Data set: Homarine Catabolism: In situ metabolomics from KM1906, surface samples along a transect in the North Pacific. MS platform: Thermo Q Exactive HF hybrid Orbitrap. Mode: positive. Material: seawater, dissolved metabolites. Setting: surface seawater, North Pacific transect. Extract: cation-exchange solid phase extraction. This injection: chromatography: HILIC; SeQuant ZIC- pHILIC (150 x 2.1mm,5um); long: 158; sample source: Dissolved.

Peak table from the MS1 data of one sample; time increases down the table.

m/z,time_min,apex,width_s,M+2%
93.041,4.24,4.9e4,137,-
150.085,4.24,2.6e4,45,-
104.107,4.24,2.0e4,148,-
140.034,4.25,2.0e4,22,-
184.038,4.25,1.8e4,78,-
139.075,4.25,1.7e4,27,-
258.279,4.25,1.6e4,15,-
209.154,4.25,1.5e4,21,-
112.051,4.27,3.9e4,36,-
297.042,4.27,2.0e4,11,-
231.159,4.27,1.6e4,42,-
170.045,4.28,2.6e4,21,-
142.004,4.28,1.6e4,32,-
141.114,4.30,7.2e4,40,-
170.154,4.30,1.9e4,26,-
122.072,4.33,1.6e4,8,-
218.073,4.35,3.2e4,35,-
228.123,4.35,1.8e4,28,-
663.454,4.35,1.8e4,18,-
140.959,4.35,1.6e4,33,-
166.144,4.36,1.5e4,18,-
112.040,4.38,2.1e4,25,-
256.059,4.38,1.8e4,22,-
425.267,4.40,1.8e4,71,-
218.212,4.41,1.8e4,88,-
183.030,4.41,1.6e4,14,-
88.022,4.41,1.5e4,9,-
405.135,4.43,4.4e4,42,-
384.157,4.43,2.0e4,44,-
227.452,4.43,1.6e4,18,-
168.946,4.44,1.8e4,56,-
265.177,4.44,1.6e4,28,-
319.055,4.44,1.5e4,10,-
196.091,4.46,3.3e4,42,-
65.027,4.46,2.0e4,27,-
227.448,4.46,1.9e4,20,-
166.086,4.46,1.6e4,30,-
415.212,4.47,1.6e4,10,-
318.301,4.51,1.8e4,32,-
193.095,4.52,2.0e4,23,-
131.163,4.52,1.7e4,29,-
226.211,4.52,1.5e4,9,-
258.170,4.55,2.4e4,21,-
213.114,4.55,1.6e4,19,-
150.091,4.55,1.6e4,23,-
140.034,4.55,1.5e4,9,-
356.881,4.58,2.1e4,47,-
350.327,4.58,1.8e4,44,-
86.055,4.58,1.7e4,16,-
171.102,4.58,1.6e4,8,-
68.025,4.60,1.9e4,11,-
275.176,4.60,1.5e4,20,-
184.038,4.61,1.8e4,18,-
278.903,4.63,4.0e4,55,-
213.160,4.63,1.8e4,23,-
167.082,4.63,1.6e4,12,-
130.109,4.66,1.8e4,17,-
246.134,4.68,2.4e4,33,-
187.999,4.68,2.1e4,22,-
170.118,4.68,1.6e4,23,-
256.059,4.68,1.6e4,13,-
133.064,4.69,1.8e4,115,-
234.918,4.69,1.5e4,37,-
163.050,4.74,5.9e4,39,-
359.205,4.74,1.9e4,8,-
140.071,4.76,2.7e4,39,-
208.118,4.76,2.1e4,20,-
681.484,4.76,1.5e4,23,-
110.072,4.79,4.4e4,16,-
106.066,4.79,2.5e4,10,-
125.082,4.79,2.2e4,78,-
108.045,4.79,2.1e4,26,-
268.155,4.79,1.8e4,34,-
105.070,4.79,1.6e4,20,-
120.056,4.80,4.3e4,11,-
107.061,4.80,3.7e4,13,-
69.045,4.80,3.5e4,21,-
273.976,4.80,2.7e4,28,-
136.112,4.80,2.3e4,31,-
120.081,4.80,2.2e4,15,-
185.154,4.80,2.1e4,32,-
239.128,4.80,2.0e4,24,-
251.223,4.80,2.0e4,99,-
208.935,4.80,1.9e4,108,-
228.123,4.80,1.8e4,30,-
216.160,4.80,1.7e4,62,-
73.040,4.80,1.7e4,15,-
134.097,4.80,1.6e4,9,-
126.078,4.82,1.9e4,10,-
101.079,4.82,1.5e4,14,-
355.935,4.82,1.5e4,15,-
105.045,4.83,4.1e4,210,-
243.207,4.83,2.7e4,7,-
302.306,4.83,2.0e4,40,-
193.095,4.83,1.9e4,13,-
343.154,4.83,1.9e4,99,-
115.087,4.83,1.8e4,24,-
126.092,4.83,1.7e4,63,-
95.019,4.83,1.5e4,32,-
112.112,4.83,1.5e4,33,-
366.373,4.85,1.7e4,36,-
200.968,4.85,1.7e4,49,-
171.102,4.85,1.6e4,10,-
128.144,4.85,1.6e4,59,-
306.181,4.85,1.6e4,39,-
123.056,4.86,2.2e4,20,-
202.144,4.86,1.8e4,18,-
140.082,4.86,1.6e4,7,-
170.081,4.86,1.6e4,15,-
180.102,4.88,1.6e4,38,-
141.047,4.90,6.4e4,32,-
97.042,4.90,1.6e4,30,-
141.066,4.90,1.5e4,9,-
533.280,4.91,1.7e4,21,-
240.232,4.91,1.6e4,21,-
297.042,4.93,1.8e4,4,-
318.300,4.93,1.5e4,21,-
128.071,4.94,3.3e4,43,-
104.107,4.94,1.6e4,35,-
209.013,4.96,2.2e4,116,-
262.238,4.96,1.6e4,10,-
140.011,4.97,2.0e4,25,-
142.004,4.97,1.5e4,11,-
181.015,4.99,2.3e4,28,-
148.994,5.00,4.4e4,34,-
358.234,5.00,2.1e4,34,-
151.009,5.02,1.6e4,12,-
123.941,5.04,2.1e4,23,-
152.128,5.04,1.7e4,22,-
154.119,5.05,2.6e4,17,-
143.107,5.05,1.7e4,18,-
126.128,5.05,1.6e4,29,-
150.091,5.05,1.5e4,15,-
192.945,5.07,6.2e4,31,-
371.327,5.07,2.2e4,15,-
217.159,5.07,1.6e4,11,-
211.097,5.07,1.5e4,6,-
570.844,5.07,1.5e4,12,-
131.043,5.08,3.5e4,26,-
362.900,5.08,2.3e4,18,-
197.097,5.08,2.3e4,35,-
117.066,5.08,2.0e4,53,-
101.080,5.08,1.5e4,5,-
399.109,5.10,3.6e4,53,-
404.033,5.10,3.6e4,28,-
216.020,5.10,3.5e4,26,-
160.097,5.10,2.6e4,18,-
106.066,5.10,1.6e4,18,-
452.395,5.10,1.6e4,11,-
231.159,5.10,1.5e4,13,-
277.922,5.11,4.5e4,24,-
100.040,5.11,3.1e4,33,-
284.295,5.11,1.6e4,26,-
485.866,5.11,1.6e4,23,-
130.065,5.13,1.8e4,17,-
163.108,5.13,1.7e4,22,-
157.170,5.13,1.7e4,55,-
173.129,5.13,1.7e4,45,-
285.200,5.14,5.8e4,66,-
521.359,5.14,2.9e4,21,-
356.280,5.14,2.0e4,62,-
427.109,5.14,2.0e4,26,-
208.918,5.14,1.6e4,19,-
300.998,5.16,3.6e4,24,-
312.229,5.16,2.9e4,47,-
158.097,5.18,2.1e4,29,-
213.160,5.18,1.6e4,20,-
200.968,5.21,1.7e4,7,-
482.406,5.21,1.5e4,19,-
181.015,5.22,1.5e4,6,-
164.107,5.22,1.5e4,20,-
268.155,5.24,1.7e4,21,-
371.327,5.24,1.5e4,6,-
184.038,5.25,2.2e4,25,-
359.205,5.25,1.8e4,15,-
319.055,5.27,5.4e4,39,-
552.871,5.27,2.9e4,18,-
198.149,5.27,2.1e4,84,-
202.144,5.27,2.0e4,17,-
134.118,5.27,1.9e4,12,-
265.177,5.27,1.7e4,38,-
212.165,5.27,1.6e4,18,-
381.384,5.27,1.6e4,7,-
199.054,5.28,1.8e4,34,-
227.201,5.28,1.7e4,72,-
134.090,5.30,6.6e4,7,-
334.310,5.30,2.5e4,8,-
141.983,5.30,1.9e4,131,-
185.154,5.30,1.8e4,6,-
186.088,5.30,1.8e4,11,-
113.060,5.30,1.8e4,23,-
273.254,5.31,2.0e4,9,-
213.094,5.31,1.7e4,9,-
187.127,5.33,2.8e4,29,-
143.107,5.33,2.1e4,10,-
97.992,5.33,2.1e4,8,-
150.128,5.33,1.8e4,30,-
262.238,5.33,1.5e4,14,-
136.994,5.34,6.5e4,31,-
424.264,5.34,5.6e4,165,-
139.988,5.34,4.7e4,374,-
216.094,5.34,3.8e4,18,-
289.249,5.34,2.2e4,10,-
340.349,5.34,1.9e4,40,-
316.188,5.34,1.7e4,6,-
208.170,5.36,2.2e4,26,-
284.295,5.36,1.6e4,5,-
226.160,5.38,5.5e4,29,-
141.162,5.38,5.2e4,14,-
111.067,5.38,3.3e4,14,-
264.160,5.38,2.5e4,7,-
180.096,5.39,5.0e4,28,-
96.056,5.39,4.7e4,9,-
132.066,5.39,3.4e4,21,-
153.091,5.39,2.6e4,12,-
140.986,5.39,2.4e4,7,-
183.169,5.39,1.9e4,74,-
136.076,5.39,1.7e4,16,-
151.091,5.41,5.0e4,36,-
166.080,5.41,2.7e4,17,-
157.170,5.41,1.9e4,9,-
132.122,5.41,1.8e4,7,-
115.076,5.41,1.6e4,29,-
208.127,5.42,5.3e4,223,-
475.298,5.42,3.0e4,18,-
84.056,5.42,3.0e4,15,-
150.027,5.42,2.9e4,87,-
126.066,5.42,2.3e4,49,-
207.018,5.44,5.9e4,198,-
91.042,5.44,4.5e4,18,-
84.058,5.44,3.2e4,22,-
198.128,5.44,3.1e4,52,-
114.105,5.44,2.6e4,8,-
680.481,5.45,3.5e4,29,-
248.164,5.45,2.8e4,45,-
111.081,5.45,2.3e4,9,-
136.112,5.45,2.2e4,6,-
125.091,5.47,5.6e4,174,-
360.181,5.47,3.1e4,49,-
218.212,5.47,1.9e4,9,-
136.051,5.48,4.9e4,32,-
97.051,5.48,3.4e4,39,-
324.217,5.48,2.8e4,39,-
113.079,5.48,2.2e4,8,-
161.096,5.50,6.5e4,600,-
182.109,5.50,5.6e4,25,-
147.081,5.50,2.7e4,7,-
133.084,5.51,4.8e4,33,-
213.094,5.51,2.1e4,7,-
144.081,5.53,4.0e4,33,-
140.986,5.53,2.3e4,6,-
392.288,5.55,3.7e4,94,-
106.053,5.56,3.1e4,37,-
73.077,5.58,4.6e4,11,-
288.290,5.58,3.3e4,42,-
120.081,5.58,2.9e4,17,-
91.030,5.59,7.3e4,135,-
141.509,5.59,4.8e4,18,-
109.102,5.59,3.8e4,9,-
388.212,5.59,3.3e4,32,-
101.108,5.59,2.6e4,6,-
79.042,5.59,2.5e4,10,-
110.072,5.59,1.9e4,4,-
228.232,5.61,3.5e4,17,-
195.088,5.61,3.4e4,10,-
329.280,5.61,3.0e4,5,-
155.107,5.61,2.9e4,11,-
225.066,5.61,2.7e4,20,-
178.123,5.61,2.2e4,8,-
318.028,5.62,4.1e4,42,-
212.033,5.64,2.4e4,5,-
244.264,5.64,2.4e4,4,-
343.296,5.65,5.2e4,293,-
227.445,5.65,4.3e4,27,-
84.058,5.65,3.2e4,14,-
68.050,5.65,2.1e4,19,-
384.359,5.67,4.1e4,54,-
88.051,5.67,4.1e4,24,-
398.374,5.67,3.7e4,25,-
99.092,5.67,3.6e4,16,-
77.039,5.67,2.8e4,43,-
185.165,5.67,2.7e4,31,-
113.071,5.67,2.1e4,8,-
312.041,5.68,6.7e4,254,-
96.077,5.68,4.6e4,30,-
163.056,5.68,3.2e4,8,-
202.180,5.68,3.1e4,24,-
136.112,5.68,2.6e4,21,-
357.099,5.68,2.6e4,87,-
227.201,5.68,2.1e4,13,-
314.147,5.70,2.4e4,20,-
140.640,5.71,6.0e4,27,-
420.332,5.71,4.2e4,144,-
358.201,5.73,6.2e4,38,-
141.162,5.73,4.4e4,6,-
78.035,5.73,3.5e4,28,-
140.986,5.73,3.2e4,8,-
101.108,5.74,3.9e4,5,-
260.151,5.74,3.9e4,32,-
144.087,5.74,3.3e4,7,-
340.268,5.76,7.0e4,303,-
332.186,5.76,3.6e4,62,-
213.160,5.76,3.0e4,13,-
401.888,5.78,2.1e4,58,-
102.067,5.79,6.5e4,22,-
151.097,5.79,3.2e4,17,-
131.082,5.81,5.4e4,30,-
127.050,5.81,5.2e4,44,-
166.086,5.81,3.6e4,43,-
356.280,5.81,3.5e4,14,-
388.212,5.81,3.3e4,16,-
116.127,5.81,3.3e4,19,-
324.217,5.81,2.8e4,12,-
114.067,5.81,1.9e4,32,-
195.088,5.82,3.1e4,8,-
552.872,5.82,3.0e4,15,-
97.992,5.82,2.1e4,6,-
318.300,5.82,2.1e4,13,-
288.253,5.82,1.5e4,21,-
186.197,5.84,3.3e4,13,-
313.176,5.84,3.3e4,12,-
84.058,5.84,2.6e4,11,-
284.295,5.84,1.9e4,24,-
311.020,5.84,1.6e4,12,-
399.109,5.85,4.0e4,15,-
121.072,5.85,2.7e4,14,-
312.229,5.85,2.5e4,35,-
183.149,5.85,1.9e4,28,-
133.064,5.85,1.6e4,17,-
396.395,5.85,1.6e4,10,-
136.022,5.87,7.8e4,183,-
178.986,5.87,3.7e4,69,-
243.055,5.87,2.7e4,77,-
132.122,5.87,2.6e4,9,-
214.984,5.87,2.5e4,20,-
108.045,5.87,2.4e4,39,-
77.039,5.87,2.1e4,5,-
273.254,5.87,1.9e4,36,-
234.918,5.87,1.9e4,9,-
234.134,5.87,1.8e4,6,-
384.146,5.87,1.7e4,6,-
105.034,5.88,2.0e4,36,-
709.516,5.88,1.8e4,10,-
162.984,5.88,1.6e4,5,-
438.379,5.90,2.2e4,9,-
89.060,5.90,2.0e4,69,-
159.031,5.90,1.8e4,76,-
262.144,5.91,2.2e4,56,-
338.056,5.91,1.6e4,28,-
137.108,5.91,1.6e4,10,-
275.176,5.91,1.5e4,17,-
313.996,5.93,5.5e4,95,-
125.096,5.93,2.2e4,73,-
173.130,5.95,2.5e4,23,-
109.065,5.95,2.3e4,11,-
339.088,5.95,2.0e4,50,-
148.035,5.96,1.7e4,20,-
194.997,5.98,1.7e4,41,-
140.107,5.99,2.9e4,9,-
191.128,5.99,2.4e4,67,-
145.097,5.99,1.9e4,15,-
195.027,6.01,5.8e4,19,-
113.079,6.01,2.3e4,9,-
88.096,6.01,1.5e4,48,-
157.170,6.01,1.5e4,10,-
306.181,6.02,1.6e4,10,-
356.280,6.04,2.2e4,48,-
239.128,6.04,2.0e4,17,-
126.055,6.04,1.8e4,13,-
230.175,6.04,1.7e4,55,-
468.390,6.04,1.6e4,6,-
180.952,6.06,2.0e4,21,-
63.064,6.06,1.5e4,9,-
127.125,6.07,2.7e4,22,-
316.285,6.09,1.5e4,8,-
344.299,6.09,1.5e4,11,-
168.123,6.10,1.7e4,13,-
399.394,6.12,4.4e4,8,-
181.015,6.12,2.1e4,55,-
460.270,6.12,1.9e4,16,-
256.059,6.12,1.9e4,22,-
180.102,6.12,1.7e4,35,-
139.112,6.12,1.6e4,6,-
180.982,6.12,1.5e4,9,-
164.035,6.15,1.8e4,25,-
134.097,6.17,2.3e4,23,-
104.107,6.17,1.7e4,17,-
96.045,6.18,7.1e4,24,-
96.056,6.18,6.6e4,10,-
69.045,6.18,6.0e4,11,-
85.051,6.18,5.1e4,5,-
107.061,6.18,4.4e4,19,-
123.056,6.18,4.2e4,22,-
84.057,6.18,4.0e4,21,-
120.056,6.18,3.9e4,18,-
120.081,6.18,3.7e4,10,-
137.057,6.18,3.6e4,8,-
111.067,6.18,3.3e4,19,-
106.066,6.18,2.4e4,9,-
113.046,6.18,2.3e4,9,-
